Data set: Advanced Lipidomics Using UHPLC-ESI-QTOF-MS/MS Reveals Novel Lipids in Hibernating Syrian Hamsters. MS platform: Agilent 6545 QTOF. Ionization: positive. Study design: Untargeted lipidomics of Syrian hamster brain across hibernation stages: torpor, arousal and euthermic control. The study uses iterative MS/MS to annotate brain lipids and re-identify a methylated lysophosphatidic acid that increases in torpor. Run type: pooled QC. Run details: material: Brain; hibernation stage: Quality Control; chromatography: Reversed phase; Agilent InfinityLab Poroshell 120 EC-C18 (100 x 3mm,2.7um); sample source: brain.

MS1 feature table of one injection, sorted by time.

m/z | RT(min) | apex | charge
384.276 | 1.25 | 2.1e3 | -
405.204 | 1.25 | 1.2e3 | -
240.232 | 1.25 | 8.7e2 | -
303.232 | 1.27 | 5.7e3 | 1
409.306 | 1.27 | 3.7e3 | 1
343.225 | 1.27 | 1.9e3 | -
397.234 | 1.27 | 1.3e3 | -
329.267 | 1.27 | 1.2e3 | -
368.278 | 1.27 | 1.1e3 | -
478.293 | 1.27 | 1.0e3 | -
512.298 | 1.27 | 9.7e2 | -
383.269 | 1.27 | 9.7e2 | -
211.144 | 1.27 | 7.7e2 | -
230.249 | 1.29 | 4.8e3 | 1
384.773 | 1.29 | 4.5e3 | 2
223.064 | 1.29 | 4.0e3 | -
327.252 | 1.29 | 2.4e3 | 1
325.218 | 1.29 | 1.8e3 | -
499.373 | 1.29 | 1.5e3 | -
399.316 | 1.29 | 1.3e3 | -
224.065 | 1.29 | 1.1e3 | -
250.190 | 1.29 | 1.1e3 | -
233.153 | 1.29 | 8.1e2 | -
441.296 | 1.30 | 3.8e3 | 1
401.279 | 1.30 | 2.9e3 | 1
331.227 | 1.30 | 2.4e3 | 1
315.232 | 1.30 | 2.1e3 | -
333.243 | 1.30 | 2.1e3 | 1
408.289 | 1.30 | 1.1e3 | -
417.274 | 1.30 | 1.0e3 | -
403.316 | 1.32 | 3.5e3 | 1
294.206 | 1.32 | 3.2e3 | 1
373.236 | 1.32 | 1.8e3 | -
392.278 | 1.34 | 9.8e2 | -
495.427 | 1.35 | 8.6e3 | 1
437.374 | 1.35 | 2.8e3 | -
391.271 | 1.35 | 2.0e3 | -
449.322 | 1.35 | 1.8e3 | -
377.279 | 1.35 | 1.2e3 | -
316.285 | 1.35 | 1.0e3 | -
431.291 | 1.37 | 2.2e3 | -
297.242 | 1.37 | 9.7e2 | 1
355.295 | 1.39 | 1.2e3 | -
350.241 | 1.39 | 9.2e2 | -
302.268 | 1.39 | 7.6e2 | -
491.231 | 1.40 | 1.3e3 | -
378.266 | 1.40 | 8.6e2 | -
279.232 | 1.40 | 7.7e2 | -
393.275 | 1.40 | 7.6e2 | -
194.118 | 1.42 | 7.9e3 | -
415.321 | 1.42 | 8.9e2 | -
407.290 | 1.44 | 2.6e3 | -
414.321 | 1.44 | 1.8e3 | -
316.234 | 1.44 | 1.3e3 | -
349.237 | 1.45 | 2.8e3 | -
319.227 | 1.45 | 1.7e3 | -
417.286 | 1.47 | 7.1e3 | 1
453.343 | 1.47 | 6.9e3 | -
475.339 | 1.47 | 6.1e3 | 1
439.269 | 1.47 | 9.5e2 | 1
354.311 | 1.47 | 8.0e2 | -
365.209 | 1.49 | 1.1e3 | -
357.147 | 1.49 | 7.9e2 | -
343.226 | 1.50 | 3.4e3 | -
288.253 | 1.50 | 1.6e3 | -
142.948 | 1.50 | 1.5e3 | -
713.421 | 1.52 | 8.6e3 | 1
357.216 | 1.52 | 2.8e3 | 2
236.128 | 1.52 | 1.7e3 | -
331.263 | 1.54 | 9.6e2 | -
457.309 | 1.55 | 1.2e3 | -
256.300 | 1.55 | 1.1e3 | -
336.311 | 1.57 | 1.3e3 | -
319.284 | 1.57 | 9.2e2 | -
362.289 | 1.57 | 8.0e2 | -
616.464 | 1.57 | 7.6e2 | -
114.092 | 1.59 | 3.6e3 | -
424.363 | 1.59 | 2.4e3 | -
469.393 | 1.59 | 1.1e3 | -
440.339 | 1.59 | 8.1e2 | -
252.159 | 1.59 | 7.6e2 | -
149.023 | 1.62 | 3.2e3 | -
279.158 | 1.62 | 9.3e2 | -
316.285 | 1.64 | 8.0e2 | -
119.050 | 1.64 | 7.5e2 | -
592.264 | 1.65 | 5.5e3 | 1
150.113 | 1.65 | 2.3e3 | -
614.246 | 1.65 | 2.2e3 | 1
409.307 | 1.65 | 2.1e3 | 1
468.308 | 1.65 | 1.1e3 | -
357.299 | 1.67 | 2.9e3 | -
603.293 | 1.69 | 3.3e3 | -
273.185 | 1.69 | 1.2e3 | -
643.285 | 1.69 | 1.2e3 | -
621.302 | 1.69 | 7.7e2 | -
546.282 | 1.70 | 2.4e3 | 1
310.274 | 1.70 | 1.2e3 | -
539.277 | 1.72 | 2.2e3 | 1
429.380 | 1.72 | 1.5e3 | -
397.293 | 1.72 | 1.4e3 | -
252.123 | 1.72 | 1.1e3 | -
358.303 | 1.72 | 9.8e2 | -
368.279 | 1.72 | 8.9e2 | -
579.269 | 1.72 | 8.4e2 | -
371.326 | 1.74 | 4.1e3 | -
395.277 | 1.74 | 3.7e3 | 1
230.248 | 1.74 | 2.0e3 | -
390.322 | 1.74 | 1.6e3 | -
274.274 | 1.74 | 1.2e3 | -
281.247 | 1.74 | 1.1e3 | 1
411.251 | 1.74 | 1.0e3 | -
339.289 | 1.74 | 8.7e2 | -
412.253 | 1.74 | 7.9e2 | -
373.295 | 1.75 | 3.5e3 | 1
368.327 | 1.75 | 2.1e3 | 1
441.789 | 1.77 | 8.6e3 | 2
882.568 | 1.77 | 2.9e3 | 1
468.309 | 1.80 | 3.7e3 | 1
416.337 | 1.80 | 1.9e3 | 1
392.280 | 1.80 | 1.3e3 | -
561.365 | 1.80 | 9.8e2 | 2
362.269 | 1.80 | 8.0e2 | -
398.315 | 1.82 | 6.8e3 | 1
258.280 | 1.82 | 1.2e3 | -
524.278 | 1.82 | 8.9e2 | -
164.930 | 1.84 | 4.2e3 | -
596.356 | 1.84 | 1.8e3 | -
428.383 | 1.85 | 9.3e2 | -
610.371 | 1.87 | 2.8e3 | 1
186.912 | 1.87 | 2.3e3 | -
511.397 | 1.87 | 1.6e3 | -
178.123 | 1.87 | 1.6e3 | -
722.506 | 1.87 | 1.1e3 | -
288.290 | 1.89 | 7.3e3 | 1
403.233 | 1.89 | 2.4e3 | -
284.889 | 1.89 | 9.1e2 | -
452.277 | 1.90 | 1.5e3 | 1
479.258 | 1.90 | 8.2e2 | -
400.340 | 1.90 | 7.8e2 | -
298.274 | 1.92 | 3.1e3 | 1
419.302 | 1.92 | 2.4e3 | 1
477.354 | 1.92 | 1.5e3 | 1
280.263 | 1.92 | 1.4e3 | -
176.139 | 1.92 | 1.3e3 | -
688.345 | 1.92 | 7.9e2 | -
678.478 | 1.94 | 1.3e3 | 1
287.208 | 1.94 | 1.2e3 | -
472.343 | 1.95 | 3.7e3 | 1
526.431 | 1.95 | 2.0e3 | 1
258.279 | 1.95 | 9.8e2 | -
324.228 | 1.95 | 7.6e2 | -
634.452 | 1.97 | 2.0e3 | 1
516.306 | 1.97 | 1.9e3 | 1
400.343 | 1.97 | 8.2e2 | -
554.309 | 1.99 | 1.5e3 | -
462.343 | 1.99 | 1.0e3 | -
386.324 | 1.99 | 9.0e2 | -
344.280 | 2.00 | 1.4e3 | -
315.264 | 2.02 | 4.3e3 | 1
395.277 | 2.02 | 3.3e3 | -
390.321 | 2.02 | 3.2e3 | -
432.351 | 2.02 | 3.2e3 | 1
373.295 | 2.02 | 2.9e3 | -
590.426 | 2.02 | 2.1e3 | 1
414.337 | 2.02 | 1.8e3 | -
411.321 | 2.02 | 1.3e3 | -
254.138 | 2.02 | 1.3e3 | -
469.379 | 2.02 | 8.5e2 | -
636.387 | 2.02 | 8.4e2 | -
250.144 | 2.04 | 1.2e3 | -
452.277 | 2.05 | 7.7e3 | 1
548.275 | 2.05 | 6.7e3 | 1
555.293 | 2.05 | 2.7e3 | 1
570.257 | 2.05 | 2.3e3 | -
357.299 | 2.05 | 1.7e3 | -
572.297 | 2.05 | 1.3e3 | 1
474.260 | 2.05 | 1.1e3 | -
425.345 | 2.05 | 1.0e3 | -
258.181 | 2.05 | 1.0e3 | -
351.246 | 2.05 | 9.3e2 | -
385.273 | 2.05 | 9.3e2 | -
595.284 | 2.05 | 8.4e2 | -
520.339 | 2.07 | 4.6e3 | 1
546.400 | 2.09 | 3.0e3 | 1
498.282 | 2.09 | 2.4e3 | 1
445.318 | 2.09 | 1.1e3 | -
391.780 | 2.09 | 1.1e3 | -
491.384 | 2.09 | 9.5e2 | -
590.322 | 2.10 | 6.0e3 | 1
626.392 | 2.10 | 3.3e3 | 1
456.286 | 2.10 | 1.3e3 | 1
398.233 | 2.10 | 1.1e3 | -
392.281 | 2.10 | 1.1e3 | -
672.324 | 2.10 | 7.7e2 | -
524.276 | 2.12 | 6.4e3 | -
546.257 | 2.12 | 2.6e3 | -
361.274 | 2.12 | 1.3e3 | -
390.267 | 2.12 | 8.7e2 | -
317.247 | 2.14 | 2.2e3 | -
141.114 | 2.14 | 1.3e3 | -
